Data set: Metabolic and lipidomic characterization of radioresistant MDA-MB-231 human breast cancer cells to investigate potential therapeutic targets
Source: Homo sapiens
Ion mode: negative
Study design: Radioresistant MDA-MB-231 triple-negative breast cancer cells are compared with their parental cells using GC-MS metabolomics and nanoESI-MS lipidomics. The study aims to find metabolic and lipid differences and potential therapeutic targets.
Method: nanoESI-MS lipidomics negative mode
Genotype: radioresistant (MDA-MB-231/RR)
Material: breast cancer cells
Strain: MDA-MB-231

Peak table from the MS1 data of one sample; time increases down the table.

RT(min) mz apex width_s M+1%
0.22 745.5 2.8e3 4 -
0.22 1066.5 4.5e3 22 -
0.22 831.7 4.4e3 3 -
0.22 591.8 4.3e3 2 -
0.22 861.6 3.4e3 3 68
0.22 575.7 3.4e3 6 -
0.22 589.9 4.9e3 1 -
0.22 784.4 4.6e3 2 -
0.22 863.6 4.1e3 6 68
0.22 1040.5 3.8e3 15 -
0.22 579.1 3.7e3 11 -
0.22 577.1 3.5e3 8 -
0.22 550.9 3.4e3 3 -
0.22 533.1 3.3e3 12 -
0.22 774.4 2.8e3 6 -
0.23 592.0 5.8e3 5 -
0.23 509.0 5.4e3 3 -
0.23 595.0 5.3e3 4 -
0.23 750.6 3.8e3 5 -
0.23 716.5 3.3e3 3 -
0.23 1012.5 2.7e3 6 84
0.23 818.4 6.0e3 9 -
0.23 587.9 5.6e3 8 -
0.23 718.6 5.4e3 2 70
0.23 550.3 4.9e3 6 -
0.23 886.7 4.8e3 1 -
0.23 836.4 4.0e3 4 -
0.23 510.1 3.3e3 6 -
0.23 607.3 5.4e3 2 -
0.23 639.7 3.4e3 9 -
0.23 721.5 3.3e3 6 -
0.23 722.7 3.3e3 3 -
0.23 579.8 3.1e3 2 -
0.23 811.3 2.8e3 9 -
0.23 557.2 5.0e3 2 -
0.23 588.4 4.1e3 4 -
0.23 633.8 3.0e3 17 -
0.23 626.2 2.9e3 7 -
0.23 593.0 2.8e3 3 -
0.24 616.3 5.3e3 2 -
0.24 666.2 3.3e3 5 -
0.24 1087.3 2.8e3 17 -
0.24 560.7 6.6e3 4 -
0.24 632.2 4.8e3 13 -
0.24 761.9 4.0e3 2 -
0.24 600.3 3.5e3 3 -
0.24 593.5 3.5e3 3 -
0.24 1014.7 3.0e3 3 69
0.24 636.6 2.7e3 3 -
0.24 592.3 4.3e3 3 -
0.24 568.4 4.1e3 2 -
0.24 1067.4 4.0e3 11 -
0.24 836.5 3.6e3 13 -
0.24 614.7 3.4e3 4 -
0.24 604.8 3.2e3 9 -
0.24 1069.8 2.8e3 2 -
0.24 1069.5 2.7e3 7 -
0.24 630.8 4.7e3 12 -
0.24 831.7 4.1e3 12 -
0.24 719.6 4.0e3 4 -
0.24 593.2 3.4e3 10 -
0.24 600.9 2.7e3 8 -
0.24 511.9 2.7e3 3 -
0.24 819.4 4.5e3 11 70
0.24 783.7 4.5e3 6 -
0.24 616.8 2.9e3 4 -
0.25 759.2 4.6e3 5 -
0.25 834.3 4.3e3 10 -
0.25 558.0 4.1e3 2 -
0.25 1066.9 4.0e3 6 -
0.25 835.5 4.0e3 3 -
0.25 810.4 3.6e3 5 -
0.25 774.7 3.1e3 1 -
0.25 792.6 2.9e3 6 -
0.25 834.2 3.8e3 6 -
0.25 540.1 3.7e3 8 -
0.25 568.1 5.2e3 10 -
0.25 511.3 3.9e3 2 47
0.25 762.2 3.6e3 13 -
0.25 749.6 3.2e3 6 -
0.25 634.5 3.2e3 5 -
0.25 578.0 6.7e3 7 -
0.25 832.0 3.3e3 2 -
0.25 776.5 3.2e3 16 59
0.25 623.4 2.8e3 3 -
0.25 811.3 2.8e3 5 -
0.25 539.8 2.8e3 3 -
0.25 773.6 2.7e3 6 -
0.25 581.3 2.7e3 1 -
0.25 758.1 5.4e3 9 -
0.25 631.0 4.1e3 5 -
0.25 1064.4 3.2e3 19 107
0.25 746.6 2.9e3 6 -
0.25 720.5 2.8e3 4 -
0.26 759.1 4.5e3 7 -
0.26 809.8 4.4e3 4 -
0.26 863.6 3.9e3 4 -
0.26 766.5 3.7e3 4 71
0.26 774.4 3.0e3 7 -
0.26 831.0 3.0e3 5 -
0.26 791.3 2.9e3 4 -
0.26 1039.2 2.9e3 7 -
0.26 817.4 2.8e3 2 -
0.26 748.3 3.7e3 1 -
0.26 634.7 3.2e3 2 -
0.26 1014.4 2.8e3 2 -
0.26 537.9 4.9e3 2 -
0.26 783.9 4.4e3 20 -
0.26 888.6 3.2e3 6 -
0.26 1063.6 2.7e3 2 -
0.26 508.8 6.5e3 2 -
0.26 748.6 6.2e3 9 -
0.26 631.9 3.9e3 5 -
0.26 722.5 3.6e3 2 -
0.26 888.6 3.1e3 6 -
0.26 761.5 6.5e3 5 -
0.26 810.4 5.0e3 4 -
0.26 809.9 5.0e3 7 -
0.26 642.1 4.0e3 2 -
0.26 533.9 3.2e3 2 -
0.26 1015.5 2.9e3 1 -
0.26 833.5 2.7e3 2 -
0.27 611.0 7.3e3 6 -
0.27 718.6 5.2e3 1 -
0.27 1066.4 3.0e3 2 -
0.27 1068.7 3.0e3 4 58
0.27 553.1 2.7e3 3 57
0.27 596.0 5.6e3 4 -
0.27 819.4 4.2e3 11 -
0.27 1066.4 3.8e3 8 -
0.27 593.3 3.1e3 1 -
0.27 1062.7 3.1e3 5 -
0.27 606.3 4.6e3 8 -
0.27 805.7 4.6e3 16 -
0.27 593.6 4.1e3 1 -
0.27 552.1 3.8e3 2 -
0.27 747.6 7.2e3 5 -
0.27 613.8 4.1e3 2 -
0.27 549.0 3.9e3 4 -
0.27 635.1 3.8e3 7 -
0.27 804.5 3.4e3 8 -
0.27 831.2 3.2e3 4 -
0.27 790.1 3.1e3 2 -
0.27 1060.7 3.0e3 3 -
0.27 551.4 2.9e3 5 -
0.28 761.2 6.9e3 14 -
0.28 806.5 4.2e3 4 -
0.28 617.9 3.4e3 1 -
0.28 1060.5 3.3e3 9 -
0.28 792.4 2.9e3 11 -
0.28 539.1 7.0e3 5 -
0.28 511.1 6.1e3 5 43
0.28 613.9 4.8e3 11 -
0.28 790.5 4.7e3 2 -
0.28 818.6 4.5e3 2 -
0.28 615.4 4.2e3 10 -
0.28 510.3 3.4e3 13 -
0.28 720.5 2.8e3 3 -
0.28 745.5 2.7e3 4 -
0.28 1053.5 2.7e3 3 -
0.28 831.5 4.0e3 5 -
0.28 783.4 3.1e3 5 -
0.28 639.9 3.0e3 5 -
0.28 577.6 4.1e3 3 -
0.28 831.9 3.9e3 7 -
0.28 597.4 3.5e3 7 -
0.28 666.2 3.0e3 6 66
0.28 633.7 3.4e3 3 -
0.29 610.7 7.0e3 4 -
0.29 789.9 5.7e3 7 -
0.29 588.0 5.3e3 5 -
0.29 576.1 5.3e3 8 -
0.29 757.7 4.3e3 3 -
0.29 1065.6 3.7e3 7 -
0.29 1038.8 3.1e3 3 -
0.29 632.0 3.0e3 1 -
0.29 742.5 2.7e3 7 -
0.29 509.1 5.8e3 8 -
0.29 591.1 4.3e3 7 -
0.29 1068.5 3.9e3 4 -
0.29 642.0 2.8e3 17 -
0.29 861.6 2.8e3 6 -
0.29 808.7 6.4e3 13 -
0.29 612.4 6.0e3 4 -
0.29 784.2 5.8e3 19 -
0.29 1085.9 3.5e3 3 -
0.29 721.5 3.0e3 9 -
0.29 1088.7 2.9e3 8 -
0.29 639.7 2.8e3 12 -
0.29 587.9 6.5e3 10 -
0.29 591.6 3.3e3 3 -
0.29 1038.6 3.2e3 8 -
0.29 1063.5 3.0e3 2 -
0.29 761.9 3.5e3 4 -
0.29 615.5 3.5e3 1 -
0.29 1038.4 3.4e3 13 -
0.29 1064.3 3.3e3 2 -
0.29 1069.1 3.2e3 6 -
0.29 634.2 3.1e3 13 -
0.29 1040.0 3.1e3 3 98
